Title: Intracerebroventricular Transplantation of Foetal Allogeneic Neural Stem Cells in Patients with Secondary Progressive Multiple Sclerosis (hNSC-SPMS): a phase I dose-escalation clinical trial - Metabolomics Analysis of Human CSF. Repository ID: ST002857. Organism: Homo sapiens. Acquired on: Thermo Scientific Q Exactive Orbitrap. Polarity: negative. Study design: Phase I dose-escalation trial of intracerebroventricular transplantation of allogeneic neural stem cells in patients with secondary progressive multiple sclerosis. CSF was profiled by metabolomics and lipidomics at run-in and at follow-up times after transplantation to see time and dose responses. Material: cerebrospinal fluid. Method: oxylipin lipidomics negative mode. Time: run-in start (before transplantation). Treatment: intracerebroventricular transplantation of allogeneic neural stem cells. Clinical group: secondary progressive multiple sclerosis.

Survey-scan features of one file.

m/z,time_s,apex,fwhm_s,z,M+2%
226.9655,35,5.2e6,3,1,14
394.8905,35,5.2e5,2,1,27
680.8838,35,3.7e5,2,1,-
362.9409,36,5.8e6,3,1,13
294.9533,36,4.4e6,3,1,14
430.9280,36,1.8e6,3,1,13
566.9030,36,1.8e6,3,1,17
498.9157,36,1.6e6,3,1,-
634.8906,36,1.5e6,2,1,17
770.8657,36,9.3e5,2,1,18
702.8783,36,1.2e6,2,1,20
248.9602,37,1.8e7,2,1,2
316.9477,37,1.8e7,2,1,-
112.9842,37,1.5e7,2,1,-
588.8975,37,1.3e7,2,-,-
452.9226,37,1.3e7,2,1,-
520.9099,37,1.3e7,2,1,-
384.9352,37,1.2e7,2,1,-
656.8851,37,8.1e6,2,1,-
724.8726,37,6.4e6,2,1,5
180.9721,37,4.9e6,2,1,1
792.8602,37,4.8e6,1,1,5
758.8666,37,6.4e5,1,-,-
590.9021,37,5.7e5,1,-,-
740.8464,37,4.2e5,1,-,-
254.9167,37,1.1e6,1,-,-
646.8562,37,9.5e5,1,-,-
714.8440,37,8.8e5,1,-,-
322.9042,37,6.8e5,1,-,-
782.8313,37,6.6e5,1,-,-
306.9191,37,4.8e6,1,-,-
238.9314,37,4.6e6,1,-,-
374.9064,37,2.1e6,1,-,-
442.8939,37,1.8e6,1,-,-
240.9285,37,1.5e6,1,-,-
308.9162,37,1.5e6,1,-,-
510.8812,37,1.4e6,1,-,-
186.9287,37,8.4e5,1,-,-
352.9121,37,7.4e5,1,-,-
376.9034,37,7.2e5,1,-,-
284.9246,37,6.7e5,1,-,-
444.8908,37,4.9e5,1,-,-
296.8902,37,4.2e6,2,-,-
102.9554,37,4.1e6,2,-,-
228.9025,37,2.8e6,2,-,-
298.8873,37,2.7e6,1,-,-
230.8995,37,1.8e6,1,-,-
104.9524,37,1.4e6,2,-,-
170.9432,37,1.3e6,2,-,-
354.8489,37,1.1e6,1,-,-
356.8459,37,1.0e6,2,-,-
482.7919,37,8.9e5,1,-,-
216.9367,37,8.1e5,2,-,-
234.8590,37,7.5e5,3,-,-
480.7949,37,7.5e5,1,-,-
244.8878,37,5.9e5,2,-,-
176.8997,37,4.6e5,1,-,-
610.7300,37,4.6e5,4,-,-
484.7890,37,4.4e5,1,-,-
666.6969,37,4.2e5,1,-,-
172.9403,37,4.0e5,2,-,-
668.6934,37,3.7e5,1,-,-
358.8429,37,3.6e5,1,-,-
232.8966,37,3.5e5,2,-,-
286.8615,38,5.5e6,2,-,-
288.8585,38,5.1e6,2,-,-
157.0108,38,2.5e6,2,-,-
290.8556,38,1.8e6,2,-,-
472.7630,38,1.4e6,2,-,-
530.7216,38,1.3e6,2,-,-
588.6805,38,1.2e6,2,-,-
590.6776,38,1.2e6,2,-,-
598.7093,38,9.8e5,1,-,-
470.7660,38,8.8e5,2,-,-
474.7600,38,8.7e5,2,-,-
540.7506,38,8.6e5,1,-,-
414.8045,38,7.6e5,2,-,-
412.8075,38,7.6e5,2,-,-
600.7064,38,7.3e5,1,-,-
542.7477,38,6.8e5,1,-,-
528.7247,38,6.2e5,2,-,-
592.6746,38,6.2e5,2,-,-
538.7535,38,6.1e5,1,-,-
656.6682,38,5.3e5,1,-,-
586.6833,38,5.2e5,2,-,-
658.6653,38,4.9e5,2,-,-
236.8560,38,4.7e5,2,-,-
596.7124,38,4.6e5,1,-,-
534.7156,38,4.4e5,2,-,-
340.9164,38,3.9e5,2,-,-
416.8016,38,3.7e5,2,-,-
272.9291,38,3.7e5,2,-,-
272.9587,38,3.3e5,2,-,-
218.8735,38,3.2e6,8,-,-
220.8706,38,3.1e6,8,-,-
522.6898,38,1.6e6,7,-,-
346.8171,38,1.6e6,2,-,-
344.8200,38,1.2e6,2,-,-
160.9143,38,1.2e6,8,-,-
404.7756,38,1.1e6,7,-,-
222.8677,38,1.1e6,8,-,-
532.7187,38,1.0e6,2,-,-
162.9114,38,8.1e5,8,-,-
348.8141,38,8.1e5,2,-,-
402.7787,38,6.9e5,3,-,-
406.7726,38,6.9e5,3,-,-
648.6364,38,6.4e5,2,-,-
646.6392,38,5.9e5,2,-,-
650.6334,38,4.1e5,2,-,-
706.5952,38,3.7e5,2,-,-
270.9921,38,3.5e5,2,-,-
278.8296,38,1.2e7,7,1,48
276.8325,38,8.4e6,8,-,-
462.7344,38,2.0e6,7,-,-
580.6487,38,1.9e6,7,-,-
520.6928,38,1.7e6,7,-,-
578.6516,38,1.5e6,7,-,-
464.7312,38,1.5e6,7,-,-
148.9486,38,1.2e6,4,1,49
460.7374,38,1.1e6,7,-,-
282.8238,38,1.1e6,8,-,-
638.6074,38,9.9e5,7,-,-
582.6457,38,9.4e5,7,-,-
524.6868,38,8.8e5,7,-,-
518.6956,38,7.6e5,7,-,-
466.7280,38,6.5e5,3,-,-
640.6045,38,6.4e5,7,-,-
636.6104,38,6.4e5,7,-,-
576.6544,38,6.2e5,7,-,-
696.5664,38,5.0e5,7,-,-
698.5631,38,4.6e5,3,-,-
584.6426,38,3.8e5,7,-,-
336.7884,39,2.5e6,7,-,-
334.7913,39,1.5e6,7,-,-
378.8934,39,4.3e5,7,-,-
694.5699,39,3.3e5,7,-,-
376.8962,39,3.6e5,7,-,-
203.0199,39,1.4e6,8,-,-
645.1304,39,8.7e5,7,1,-
205.0169,39,5.0e5,8,-,-
746.4938,39,3.6e5,6,-,-
570.6198,40,3.3e6,6,-,-
398.7408,40,6.7e5,6,-,-
572.1119,40,6.7e5,7,-,-
494.8106,40,4.8e5,6,-,-
496.8076,40,4.1e5,5,-,-
554.7662,40,3.9e5,6,-,-
528.6339,40,3.6e5,5,-,-
497.0928,40,2.7e6,8,1,53
614.5557,40,4.2e5,4,-,-
650.5236,40,3.8e5,4,-,-
568.6227,40,2.5e6,6,-,-
332.7506,40,8.8e5,5,-,-
520.6034,40,7.0e5,4,-,-
647.1285,40,6.8e5,7,1,-
632.5726,40,5.6e5,6,-,-
684.5414,40,5.5e5,5,-,-
450.6651,40,5.1e5,5,-,-
647.5291,40,4.6e5,4,-,-
438.8489,40,4.2e5,5,-,-
142.9141,40,4.0e5,5,-,-
584.5964,40,3.8e5,6,-,-
318.9376,40,3.6e5,7,-,-
719.1494,40,3.4e5,6,-,-
152.8825,41,1.0e7,5,-,-
328.7565,41,7.9e6,5,-,-
504.6295,41,5.3e6,5,-,-
446.6707,41,4.8e6,5,-,-
384.7181,41,4.3e6,5,-,-
330.7536,41,3.4e6,5,-,-
512.6610,41,3.2e6,6,-,-
792.4260,41,2.8e6,5,1,-
506.6262,41,2.6e6,5,-,-
448.6678,41,1.9e6,5,-,-
790.4289,41,1.4e6,5,-,-
571.1114,41,1.3e6,7,-,-
630.5756,41,1.2e6,6,-,-
574.6140,41,1.1e6,6,-,-
573.1087,41,8.6e5,7,1,-
648.5262,41,5.7e5,4,-,-
340.7823,41,5.3e5,7,-,-
591.5675,41,4.5e5,4,1,-
636.5211,41,4.2e5,4,-,-
589.5705,41,4.1e5,4,-,-
156.8767,41,3.9e5,6,-,-
552.7698,41,3.9e5,7,-,-
344.7306,41,3.8e5,4,-,-
621.5453,41,3.7e5,4,-,-
653.5423,41,3.7e5,5,-,-
576.6112,41,3.6e5,6,-,-
434.8547,41,3.5e5,7,-,-
651.5221,41,3.5e5,3,-,-
652.5441,41,3.5e5,4,-,-
268.8009,41,4.8e7,5,-,-
266.8038,41,3.0e7,5,-,-
210.8417,41,1.1e7,6,-,-
326.7595,41,1.0e7,5,-,-
208.8446,41,8.7e6,6,-,-
560.5909,41,7.5e6,5,-,-
502.6324,41,7.1e6,5,-,-
